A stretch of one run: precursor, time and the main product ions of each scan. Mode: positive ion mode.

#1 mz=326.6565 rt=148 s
244.0923 [999]; 128.0871 [497]; 86.0822 [429]; 185.1358 [363]; 169.1075 [260]; 213.1280 [200]; 147.0533 [189]; 197.0984 [183]; 227.0685 [157]; 217.0859 [146]; 310.1657 [145]; 116.0521 [144]; 245.0937 [126]; 213.0924 [114]; 130.0298 [111]; 84.0305 [82]; 195.0808 [70]; 185.1019 [53]; 229.1222 [50]; 118.0676 [43]; 100.0954 [42]; 159.0656 [42]

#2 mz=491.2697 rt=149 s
229.1468 [999]; 136.0700 [175]; 230.1499 [117]; 235.1357 [102]; 344.1695 [94]; 263.1301 [69]; 245.1205 [43]; 120.0760 [40]; 217.1270 [31]; 374.1575 [29]; 199.1012 [21]; 227.0950 [20]

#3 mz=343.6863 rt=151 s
229.1433 [999]; 142.0896 [325]; 214.1193 [310]; 169.0994 [171]; 156.0867 [164]; 186.1255 [132]; 230.1461 [122]; 112.0802 [116]; 311.1670 [106]; 127.0796 [96]; 120.0743 [86]; 155.0737 [82]; 197.0939 [78]; 157.1004 [63]; 217.1226 [58]; 86.0911 [49]; 183.1397 [45]; 215.1221 [38]; 113.0643 [33]; 140.0747 [33]; 142.1143 [29]; 216.1237 [28]

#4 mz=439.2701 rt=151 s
326.1910 [999]; 229.1433 [802]; 211.1334 [640]; 183.1404 [368]; 439.2710 [307]; 86.0909 [220]; 327.1938 [146]; 98.0542 [94]; 230.1455 [81]; 212.1367 [70]; 126.0490 [69]; 324.2095 [54]; 116.0641 [40]; 120.0728 [40]; 231.1616 [40]; 185.1553 [40]; 215.1299 [33]; 212.0901 [32]; 244.1145 [31]; 195.1048 [30]; 87.0938 [23]; 184.1428 [23]

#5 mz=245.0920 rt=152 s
245.0920 [999]; 154.0500 [326]; 120.0621 [319]; 217.1012 [105]; 172.0877 [67]; 153.0427 [46]; 155.0530 [34]; 98.0436 [34]; 121.0639 [29]; 125.0510 [26]; 131.0293 [18]; 86.0813 [14]; 218.1022 [13]; 126.0581 [11]; 103.0379 [10]; 173.0870 [9]; 170.0707 [9]; 148.0550 [9]; 91.0384 [7]

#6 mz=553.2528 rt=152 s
326.1592 [999]; 229.1206 [276]; 327.1616 [162]; 200.1094 [125]; 228.1006 [70]; 325.1385 [48]; 155.0942 [43]; 86.0822 [36]; 230.1228 [34]; 183.0854 [27]; 553.2516 [24]; 141.0803 [22]

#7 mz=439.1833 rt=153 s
211.0917 [999]; 439.1832 [920]; 324.1482 [661]; 183.1033 [598]; 229.0977 [449]; 86.0741 [376]; 326.1267 [370]; 116.0407 [218]; 325.1508 [97]; 212.0945 [91]; 184.1061 [53]; 98.0347 [52]; 327.1302 [50]; 296.1598 [45]; 230.1004 [44]; 126.0229 [32]; 342.1531 [20]; 87.0766 [20]; 213.1026 [20]

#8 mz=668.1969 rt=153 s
440.1416 [999]; 229.0979 [737]; 212.0499 [369]; 441.1448 [273]; 668.1965 [153]; 167.0396 [107]; 201.0731 [104]; 341.0977 [100]; 184.0621 [90]; 230.1014 [87]; 309.0703 [73]; 244.0702 [70]; 183.1034 [66]; 245.0534 [54]; 86.0738 [50]; 230.0577 [48]; 651.1735 [48]; 155.0443 [47]; 120.0498 [46]; 326.0909 [46]; 239.0787 [39]; 195.0273 [39]

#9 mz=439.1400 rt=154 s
211.0709 [999]; 439.1402 [935]; 324.1161 [704]; 183.0855 [581]; 229.0752 [397]; 86.0651 [395]; 326.0955 [349]; 116.0295 [241]; 325.1190 [115]; 212.0732 [86]; 184.0882 [54]; 98.0250 [48]; 327.0970 [45]; 230.0786 [41]; 296.1311 [37]; 213.0844 [32]; 126.0102 [27]

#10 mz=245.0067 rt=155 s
245.0067 [999]; 120.0204 [457]; 153.9961 [332]; 217.0267 [88]; 98.0105 [82]; 172.0259 [47]; 152.9880 [42]; 121.0223 [31]; 154.9989 [21]; 103.0022 [18]; 130.9813 [16]; 137.0007 [10]; 148.0000 [10]; 125.0081 [10]

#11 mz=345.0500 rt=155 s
110.0155 [999]; 251.0257 [879]; 229.0411 [696]; 223.0442 [547]; 116.0119 [354]; 178.0453 [307]; 86.0527 [259]; 252.0269 [111]; 217.0421 [92]; 165.9776 [88]; 230.0428 [87]; 183.0583 [83]; 234.0064 [68]; 224.0466 [65]; 137.9972 [62]; 111.0176 [45]; 211.0391 [43]; 179.0484 [36]; 319.0548 [36]; 206.0266 [33]; 83.0185 [30]; 233.0258 [30]

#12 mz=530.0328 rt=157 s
229.0402 [999]; 127.0222 [302]; 155.0033 [259]; 530.0327 [199]; 230.0426 [133]; 301.9992 [132]; 376.0357 [94]; 120.0199 [80]; 399.0035 [46]; 274.0181 [39]; 283.9966 [36]; 217.0241 [21]; 156.0054 [21]; 303.0018 [20]; 128.0240 [20]

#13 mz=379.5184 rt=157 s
118.0263 [999]; 217.0250 [891]; 344.0114 [755]; 143.0457 [679]; 245.0064 [647]; 102.0024 [511]; 268.0309 [497]; 226.9889 [490]; 120.0203 [432]; 229.0032 [397]; 171.0269 [366]; 199.0075 [294]; 84.0012 [237]; 326.0074 [221]; 183.0213 [188]; 141.0306 [134]; 169.0123 [127]; 316.0088 [111]; 218.0282 [108]; 246.0099 [103]; 345.0125 [90]; 342.0110 [86]

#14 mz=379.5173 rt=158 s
118.0258 [999]; 344.0079 [896]; 245.0050 [820]; 217.0235 [792]; 171.0266 [692]; 143.0453 [624]; 268.0305 [600]; 102.0027 [545]; 226.9879 [459]; 120.0193 [456]; 229.0027 [392]; 84.0006 [266]; 326.0072 [240]; 199.0075 [236]; 345.0087 [188]; 169.0108 [171]; 244.0067 [170]; 183.0206 [143]; 169.0479 [130]; 141.0302 [119]; 116.0111 [117]; 246.0092 [116]

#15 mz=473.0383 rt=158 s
229.0389 [999]; 217.0236 [151]; 86.0527 [112]; 376.0330 [105]; 245.0046 [103]; 120.0197 [102]; 116.0119 [100]; 230.0434 [97]; 473.0417 [90]; 183.0574 [64]; 247.0182 [49]; 233.0120 [46]; 169.0478 [44]; 263.0068 [39]; 219.0394 [35]; 197.0266 [32]; 246.0062 [28]; 110.0157 [27]; 211.0362 [20]

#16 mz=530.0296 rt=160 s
229.0386 [999]; 127.0213 [286]; 155.0026 [259]; 530.0292 [169]; 301.9974 [129]; 230.0418 [118]; 376.0345 [84]; 120.0187 [69]; 399.0026 [49]; 283.9947 [42]; 274.0154 [36]; 156.0054 [24]; 86.0515 [20]

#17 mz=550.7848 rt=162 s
230.1101 [999]; 136.0729 [264]; 365.2136 [175]; 155.0788 [154]; 235.1409 [152]; 217.1301 [126]; 337.2187 [111]; 231.1127 [104]; 213.0836 [92]; 263.1357 [88]; 183.1461 [82]; 245.1250 [79]; 127.0838 [51]; 133.0585 [41]; 252.1303 [40]; 360.1859 [39]; 120.0773 [38]; 240.1663 [37]; 366.2171 [35]; 399.1966 [34]; 338.2206 [26]; 116.0682 [25]

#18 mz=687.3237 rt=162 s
229.1513 [999]; 685.3592 [753]; 218.0888 [297]; 684.3618 [252]; 440.2450 [247]; 217.0789 [225]; 331.1704 [175]; 212.0993 [152]; 230.1546 [117]; 167.0812 [115]; 120.0782 [111]; 185.0894 [103]; 189.0838 [93]; 171.0736 [84]; 359.1689 [83]; 183.1462 [82]; 535.2533 [81]; 288.1155 [77]; 86.0936 [75]; 534.2105 [69]; 332.1726 [68]; 207.1092 [66]

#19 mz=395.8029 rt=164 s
145.1078 [999]; 217.1471 [859]; 229.1506 [571]; 394.2668 [504]; 229.2090 [456]; 203.1305 [419]; 116.0964 [410]; 136.1063 [407]; 86.1156 [342]; 120.1090 [323]; 157.1118 [296]; 168.1190 [286]; 245.1854 [281]; 130.0925 [272]; 132.1098 [256]; 110.0957 [249]; 167.1111 [232]; 217.1837 [229]; 156.1191 [228]; 261.1855 [209]; 183.1329 [192]; 144.1134 [179]

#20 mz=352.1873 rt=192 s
235.1087 [999]; 179.1172 [547]; 352.1869 [477]; 236.1113 [200]; 194.1165 [100]; 123.0554 [96]; 137.1062 [56]; 279.2045 [42]; 307.2024 [36]; 180.1196 [32]; 86.0960 [28]; 222.1133 [27]; 150.0884 [26]; 84.0435 [25]; 96.0800 [25]; 161.1075 [22]; 207.1116 [22]

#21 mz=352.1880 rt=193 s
179.1173 [999]; 352.1855 [788]; 235.1081 [770]; 193.1289 [225]; 194.1188 [142]; 132.0821 [131]; 180.1232 [131]; 350.1563 [117]; 167.1182 [115]; 221.1257 [115]; 144.0825 [112]; 327.1746 [101]; 84.0425 [99]; 236.1791 [96]; 91.0500 [94]; 215.1265 [94]; 137.1127 [89]; 196.0241 [87]; 226.1171 [87]; 235.1816 [87]; 199.0976 [85]; 129.0661 [82]

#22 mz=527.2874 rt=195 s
200.0699 [999]; 299.1383 [446]; 271.1445 [336]; 229.1537 [188]; 201.0724 [144]; 172.0747 [139]; 300.1418 [69]; 272.1481 [63]; 185.0471 [43]; 230.1568 [25]; 145.0649 [22]; 202.0744 [21]

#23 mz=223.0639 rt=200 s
223.0628 [999]; 209.0106 [329]; 207.0305 [145]; 210.0155 [134]; 196.9734 [98]; 171.0122 [79]; 169.0343 [77]; 190.9980 [74]; 205.1624 [59]; 165.1171 [56]; 215.9821 [49]; 161.9566 [45]; 121.1008 [41]; 114.9957 [40]; 190.9618 [40]; 208.9591 [40]; 180.9817 [38]; 121.0151 [36]; 147.0999 [34]; 162.9608 [34]; 137.0716 [33]; 144.0757 [33]

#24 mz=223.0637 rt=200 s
223.0624 [999]; 209.0078 [659]; 191.0022 [267]; 196.1311 [188]; 185.1229 [162]; 178.9689 [132]; 182.0482 [125]; 210.0117 [125]; 164.0997 [122]; 176.0691 [115]; 207.0328 [115]; 166.0871 [109]; 180.9482 [96]; 183.0165 [96]; 176.1209 [92]; 152.0591 [89]; 196.9743 [89]; 205.1972 [89]; 171.0100 [86]; 149.1039 [82]; 168.1052 [76]; 218.9234 [76]

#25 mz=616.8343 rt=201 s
279.1689 [999]; 251.1744 [543]; 180.1028 [521]; 344.1817 [404]; 307.1623 [237]; 227.1018 [226]; 182.1163 [209]; 280.1743 [160]; 199.1086 [145]; 223.1806 [130]; 404.2111 [114]; 182.1536 [96]; 86.0956 [78]; 229.1506 [75]; 209.0882 [67]; 120.0796 [66]; 245.1181 [64]; 326.1719 [61]; 455.2580 [61]; 183.1179 [60]; 84.0439 [56]; 207.1150 [55]

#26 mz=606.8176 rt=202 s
230.1125 [999]; 136.0746 [645]; 365.2188 [282]; 337.2231 [166]; 155.0811 [151]; 231.1121 [138]; 344.1827 [115]; 594.3212 [109]; 183.1507 [105]; 217.1284 [97]; 137.0751 [93]; 252.1337 [85]; 366.2215 [84]; 245.1303 [73]; 154.1229 [70]; 583.3235 [70]; 213.0815 [66]; 584.3281 [60]; 229.1559 [55]; 472.2448 [51]; 375.1896 [48]; 209.0930 [47]

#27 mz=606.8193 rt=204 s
230.1119 [999]; 136.0753 [828]; 217.1318 [203]; 120.0806 [159]; 365.2185 [149]; 183.1480 [148]; 344.1837 [146]; 337.2246 [145]; 199.1067 [133]; 594.3220 [133]; 155.0849 [129]; 583.3275 [123]; 86.0950 [117]; 245.1276 [109]; 227.0961 [107]; 252.1364 [104]; 366.2206 [104]; 213.0889 [101]; 223.1451 [101]; 265.1536 [98]; 154.1243 [97]; 209.1579 [93]

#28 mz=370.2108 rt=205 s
273.1344 [999]; 229.1545 [710]; 301.1287 [697]; 178.0605 [426]; 206.0557 [311]; 183.1484 [182]; 274.1365 [143]; 302.1318 [108]; 160.0503 [103]; 86.0952 [98]; 188.0437 [78]; 230.1574 [78]; 211.1436 [73]; 132.1013 [44]; 179.0602 [31]; 132.0549 [27]; 242.1405 [27]; 255.1287 [25]; 205.0745 [21]

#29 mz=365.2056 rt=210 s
365.2093 [999]; 148.0731 [571]; 363.1697 [504]; 242.0845 [377]; 337.2135 [141]; 159.1108 [92]; 266.1358 [79]; 317.1603 [77]; 252.1225 [75]; 363.6609 [70]; 222.1384 [67]; 291.1615 [65]; 317.0998 [65]; 273.1945 [62]; 363.1334 [62]; 135.0914 [60]; 202.0429 [59]; 120.0766 [57]; 361.6927 [55]; 79.0522 [52]; 206.0992 [52]; 97.0400 [50]

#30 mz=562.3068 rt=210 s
344.1841 [999]; 120.0790 [609]; 295.1654 [466]; 227.1020 [415]; 292.1654 [381]; 245.1262 [367]; 199.1085 [362]; 486.2767 [360]; 170.1179 [325]; 217.1317 [291]; 171.1498 [281]; 118.0871 [265]; 539.2852 [247]; 392.2110 [231]; 540.2913 [215]; 560.3355 [203]; 296.1740 [185]; 472.3002 [180]; 246.1152 [175]; 167.1162 [171]; 229.1219 [161]; 130.0639 [155]

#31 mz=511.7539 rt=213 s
500.2440 [999]; 500.7467 [559]; 501.2489 [217]; 481.0842 [122]; 245.1124 [110]; 219.0164 [106]; 280.0673 [93]; 463.2909 [85]; 124.9910 [82]; 128.0624 [67]; 170.9946 [63]; 213.0049 [62]; 491.2468 [62]; 203.0244 [61]; 293.0182 [58]; 129.0497 [54]; 279.0323 [54]; 85.0285 [53]; 95.0829 [53]; 185.0120 [53]; 148.0698 [51]; 261.0287 [51]

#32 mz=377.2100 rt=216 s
120.0784 [999]; 166.0864 [649]; 287.1482 [452]; 229.1552 [424]; 148.0760 [382]; 315.1484 [226]; 220.0729 [179]; 192.0761 [167]; 232.1360 [142]; 174.0631 [108]; 167.0871 [107]; 235.1750 [107]; 230.1535 [89]; 288.1438 [86]; 316.1382 [79]; 183.1460 [74]; 293.0852 [71]; 211.1396 [66]; 139.0886 [62]; 184.1322 [51]; 297.7103 [51]; 131.0023 [49]

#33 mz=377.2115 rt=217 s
377.2153 [999]; 166.0832 [384]; 148.0741 [350]; 120.0795 [290]; 192.0735 [201]; 242.0819 [180]; 315.1459 [175]; 365.1450 [167]; 107.0441 [160]; 220.0693 [152]; 287.1476 [136]; 229.1535 [131]; 184.1343 [125]; 149.0764 [120]; 162.0953 [120]; 271.1245 [120]; 167.1218 [115]; 183.1487 [107]; 320.1513 [107]; 147.0519 [102]; 243.0861 [102]; 337.1809 [97]

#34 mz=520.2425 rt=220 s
520.2427 [999]; 464.2032 [364]; 463.7021 [357]; 464.7053 [126]; 136.0732 [119]; 86.0928 [118]; 363.6527 [82]; 328.1068 [69]; 414.6919 [58]; 326.1038 [57]; 405.3466 [53]; 308.0899 [52]; 393.1763 [52]; 242.0830 [51]; 225.1441 [49]; 485.7444 [47]; 120.0789 [46]; 229.1587 [45]; 213.0181 [43]; 249.1558 [43]; 465.2540 [43]; 506.2117 [43]

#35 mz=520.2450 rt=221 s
520.2405 [999]; 463.7057 [542]; 464.2021 [303]; 464.7038 [245]; 249.1584 [218]; 397.1694 [140]; 230.1111 [128]; 271.0932 [119]; 229.1642 [111]; 506.9564 [111]; 180.0812 [108]; 304.1598 [108]; 411.1956 [108]; 511.2375 [108]; 154.0880 [105]; 134.0986 [102]; 279.0688 [102]; 306.1642 [102]; 383.1389 [102]; 160.9843 [99]; 236.1333 [99]; 480.2059 [99]

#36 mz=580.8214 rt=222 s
235.1435 [999]; 207.1503 [326]; 236.1493 [278]; 344.1813 [225]; 227.0968 [100]; 86.0961 [96]; 120.0786 [94]; 208.1489 [94]; 342.1786 [84]; 84.0443 [82]; 247.1285 [66]; 578.2200 [55]; 179.1591 [54]; 237.1383 [49]; 269.1190 [43]; 246.1306 [42]; 116.0711 [39]; 465.2138 [39]; 345.1820 [37]; 419.2681 [36]; 224.1126 [34]; 478.8535 [34]

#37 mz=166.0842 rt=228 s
120.0813 [999]; 84.9588 [764]; 139.1219 [384]; 166.0881 [297]; 121.0806 [268]; 123.0874 [206]; 143.9895 [190]; 122.0760 [128]; 135.1055 [124]; 155.0597 [120]; 107.0478 [116]; 149.1089 [87]; 148.0945 [83]; 137.1010 [70]; 133.0660 [62]; 131.0498 [50]

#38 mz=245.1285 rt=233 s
245.1308 [999]; 120.0775 [253]; 154.0723 [247]; 144.0785 [165]; 98.0587 [144]; 143.0725 [144]; 156.0758 [140]; 219.0355 [128]; 180.1500 [125]; 189.0506 [115]; 211.0726 [103]; 198.1217 [91]; 164.1306 [87]; 227.0238 [81]; 86.0974 [78]; 170.0991 [78]; 188.0669 [78]; 220.0078 [78]; 190.0941 [75]; 111.1140 [69]; 180.0593 [69]; 183.1019 [69]

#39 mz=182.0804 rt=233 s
182.0779 [999]; 153.1392 [171]; 151.0434 [128]; 164.0693 [122]; 169.0586 [122]; 151.0876 [108]; 138.1241 [105]; 97.0732 [99]; 118.0683 [99]; 173.0715 [99]; 88.9318 [95]; 140.0719 [95]; 164.0898 [92]; 117.0582 [89]; 108.0575 [85]; 156.0642 [85]; 98.0942 [82]; 119.0778 [82]; 139.0615 [79]; 155.1205 [79]; 109.0761 [76]; 134.0545 [76]

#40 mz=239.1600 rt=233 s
239.1603 [999]; 121.0986 [163]; 165.0416 [163]; 133.0839 [158]; 181.1340 [149]; 185.1272 [149]; 110.0689 [144]; 111.0391 [139]; 126.0589 [139]; 192.1744 [139]; 211.1774 [139]; 153.1268 [130]; 96.0799 [125]; 228.1404 [125]; 109.0590 [121]; 172.0868 [121]; 222.0873 [121]; 148.0903 [116]; 139.0603 [107]; 220.0575 [107]; 124.0440 [102]; 209.0161 [102]

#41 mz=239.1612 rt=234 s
239.1573 [999]; 137.0926 [171]; 197.1289 [171]; 123.0754 [166]; 129.0979 [162]; 192.0978 [137]; 227.0878 [122]; 139.0117 [118]; 137.0424 [108]; 192.9306 [108]; 97.0997 [98]; 110.0825 [88]; 150.1016 [73]; 219.8810 [73]; 226.0972 [54]

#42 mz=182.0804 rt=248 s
182.0777 [999]; 164.0688 [350]; 138.0730 [271]; 109.0782 [166]; 83.0591 [136]; 136.0259 [136]; 165.0717 [136]; 141.0804 [132]; 153.1403 [124]; 123.0943 [117]; 163.1188 [113]; 117.0317 [109]; 169.0573 [109]; 124.1041 [106]; 159.9647 [106]; 131.0027 [94]; 145.0770 [87]; 163.0612 [87]; 157.9731 [83]; 164.0910 [75]; 154.1333 [72]; 128.9370 [68]

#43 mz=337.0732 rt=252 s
337.0757 [999]; 313.1117 [158]; 317.1035 [131]; 299.0540 [125]; 266.0948 [113]; 331.1117 [101]; 229.0729 [95]; 95.0860 [83]; 272.0813 [80]; 222.1121 [77]; 334.0793 [77]; 195.1104 [74]; 202.9935 [74]; 314.9999 [68]; 185.0659 [65]; 301.0632 [65]; 146.0612 [62]; 277.0047 [62]; 258.0777 [56]; 293.0618 [56]; 315.0679 [56]; 267.0052 [54]

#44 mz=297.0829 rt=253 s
283.0285 [999]; 266.9966 [701]; 225.0397 [690]; 265.0190 [583]; 295.1527 [571]; 281.0400 [547]; 256.0364 [535]; 135.0812 [416]; 227.0260 [404]; 239.2196 [392]; 295.2237 [357]; 209.0145 [333]; 287.1029 [321]; 222.9290 [309]; 207.0295 [297]; 266.0178 [285]; 211.1322 [274]; 227.0704 [274]; 269.0147 [274]; 276.0777 [274]; 276.9328 [274]; 136.0726 [262]

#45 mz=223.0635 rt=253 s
223.0636 [999]; 209.0147 [442]; 187.9620 [136]; 113.0504 [128]; 133.0328 [123]; 161.9620 [119]; 170.0322 [98]; 183.0153 [98]; 195.0287 [98]; 207.0950 [98]; 148.0298 [94]; 169.0377 [89]; 141.9602 [81]; 130.9986 [77]; 191.0011 [51]; 207.0299 [47]

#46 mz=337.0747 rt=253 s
337.0729 [999]; 331.1175 [216]; 167.0850 [212]; 321.3147 [208]; 265.1253 [164]; 291.0883 [160]; 84.9584 [156]; 108.0799 [156]; 314.6823 [156]; 120.0839 [151]; 265.0430 [151]; 83.0826 [134]; 228.0498 [134]; 210.9041 [130]; 235.0217 [121]; 303.1481 [121]; 205.1933 [117]; 332.2240 [112]; 120.0306 [108]; 191.0222 [108]; 211.1550 [108]; 247.1227 [108]

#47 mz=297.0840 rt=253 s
266.9971 [999]; 281.0475 [765]; 283.0316 [688]; 265.1226 [558]; 237.0358 [480]; 95.0869 [441]; 187.1357 [415]; 182.0349 [402]; 223.0212 [363]; 248.9491 [337]; 257.2509 [337]; 81.0697 [311]; 159.9476 [311]; 196.9757 [311]; 248.9890 [311]; 265.0161 [298]; 178.9576 [285]; 225.0480 [285]; 277.1121 [285]; 153.1018 [272]; 159.1361 [272]; 193.1378 [272]

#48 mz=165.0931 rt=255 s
84.9602 [999]; 133.0570 [323]; 137.1072 [228]; 123.0914 [220]; 146.9572 [220]; 122.0813 [206]; 161.0710 [206]; 83.0481 [184]; 122.0946 [176]; 147.0968 [176]; 138.0554 [162]; 87.9574 [154]; 139.1156 [154]; 120.0777 [132]; 147.0323 [110]

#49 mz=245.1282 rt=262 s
245.1312 [999]; 120.0802 [401]; 154.0732 [196]; 121.0873 [150]; 216.0961 [150]; 110.0707 [138]; 217.1354 [125]; 239.0266 [117]; 155.0760 [113]; 149.0641 [109]; 103.0534 [100]; 118.0833 [96]; 200.1023 [96]; 181.0710 [92]; 97.9860 [88]; 138.0925 [88]; 172.1049 [88]; 214.0677 [88]; 96.0844 [84]; 157.0432 [79]; 153.0645 [75]; 199.1262 [75]

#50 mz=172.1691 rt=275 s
172.1669 [999]; 86.0171 [126]; 108.0832 [126]; 169.0555 [126]; 85.0918 [115]; 121.0957 [111]; 155.9814 [101]; 142.0686 [93]; 126.0934 [90]; 152.9378 [79]; 84.0793 [65]; 132.0027 [65]; 115.0439 [57]; 115.0738 [47]

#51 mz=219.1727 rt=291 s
219.1724 [999]; 210.1198 [122]; 192.9497 [95]; 177.0081 [86]; 201.1061 [84]; 194.9982 [81]; 203.1490 [81]; 144.1015 [76]; 155.9324 [76]; 176.0693 [73]; 91.0533 [62]; 120.0818 [62]; 178.0038 [62]; 151.0664 [59]; 99.9802 [57]; 128.9524 [57]; 177.0433 [57]; 189.9701 [54]; 189.1289 [51]; 160.1245 [49]; 204.1469 [43]

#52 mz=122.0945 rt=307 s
105.0690 [999]; 122.0958 [205]; 74.9292 [60]

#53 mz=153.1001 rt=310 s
153.1010 [999]; 123.0919 [344]; 135.0917 [126]; 99.0428 [114]; 126.0803 [84]; 139.0160 [78]

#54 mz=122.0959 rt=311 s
105.0695 [999]; 122.0943 [192]

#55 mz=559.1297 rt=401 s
559.1319 [999]; 223.0656 [92]; 227.0357 [72]; 373.0886 [64]; 357.0536 [62]; 225.0511 [56]; 226.0444 [41]; 373.1220 [35]; 300.1000 [34]; 285.0442 [31]; 327.1620 [31]; 283.0317 [29]; 300.0646 [28]; 356.0554 [28]; 342.1946 [27]; 364.0281 [27]; 344.1868 [26]; 394.1884 [26]; 297.0825 [25]; 360.1901 [25]; 91.0582 [23]; 287.0148 [23]

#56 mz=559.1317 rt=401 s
559.1315 [999]; 227.0414 [44]; 373.0980 [36]; 357.0653 [32]; 225.0578 [32]; 372.1004 [25]; 300.0616 [22]; 223.0658 [22]; 358.0700 [19]; 226.0458 [18]; 355.0712 [16]; 375.0853 [16]; 224.0644 [15]; 209.0141 [14]; 286.0233 [14]; 301.0653 [14]; 360.1936 [13]; 283.0384 [13]; 299.0689 [13]; 302.0639 [13]; 167.0482 [13]; 356.0673 [12]

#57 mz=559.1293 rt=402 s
559.1322 [999]; 223.0671 [89]; 357.0589 [85]; 301.2100 [82]; 301.0604 [80]; 373.0911 [72]; 225.0496 [53]; 227.0430 [53]; 230.1205 [52]; 439.2484 [47]; 358.0657 [45]; 355.0724 [43]; 371.0945 [42]; 512.7587 [42]; 230.9988 [41]; 547.6248 [41]; 197.1241 [40]; 208.1151 [39]; 210.9626 [39]; 297.0829 [39]; 374.0753 [39]; 195.1114 [37]

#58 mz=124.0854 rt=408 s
124.0871 [999]; 83.0593 [144]; 101.9499 [130]; 106.0726 [122]; 96.0419 [81]; 97.0867 [50]

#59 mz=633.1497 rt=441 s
633.1481 [999]; 357.0632 [111]; 356.0721 [50]; 225.0427 [49]; 373.1058 [41]; 372.0993 [39]; 301.0574 [36]; 371.1100 [36]; 227.0430 [33]; 374.0965 [32]; 223.0679 [30]; 283.0281 [27]; 355.0726 [27]; 209.0119 [26]; 285.0029 [26]; 287.0035 [26]; 431.0788 [26]; 286.0116 [25]; 267.0012 [25]; 229.0197 [21]; 300.0587 [20]; 224.0644 [20]

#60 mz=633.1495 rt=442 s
633.1499 [999]; 373.1050 [58]; 357.0723 [53]; 299.0856 [48]; 355.0785 [46]; 371.1145 [39]; 372.0974 [37]; 207.0308 [33]; 285.0098 [32]; 287.0162 [29]; 430.0924 [29]; 563.0190 [27]; 618.4038 [27]; 209.0107 [25]; 226.0408 [25]; 185.8917 [25]; 269.9817 [24]; 300.0695 [22]; 292.9473 [22]; 448.8361 [22]; 75.0432 [21]; 184.8945 [21]

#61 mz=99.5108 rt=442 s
97.0089 [999]; 88.0006 [266]; 99.5099 [266]; 88.3941 [114]

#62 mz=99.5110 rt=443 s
97.0087 [999]; 88.0057 [289]; 98.0047 [178]; 74.9364 [104]; 83.9931 [84]

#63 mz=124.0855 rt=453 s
124.0841 [999]; 116.9724 [145]; 101.9435 [74]; 115.9641 [68]

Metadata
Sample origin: Escherichia coli
Instrument: maXis 4G
Preparation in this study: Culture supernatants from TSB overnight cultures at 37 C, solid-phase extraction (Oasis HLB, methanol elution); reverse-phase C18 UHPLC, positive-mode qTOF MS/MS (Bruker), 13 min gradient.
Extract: solid-phase extraction, methanol eluate
Material: culture supernatant
Medium: tryptic soy broth
Study: AMG Bloom Attack
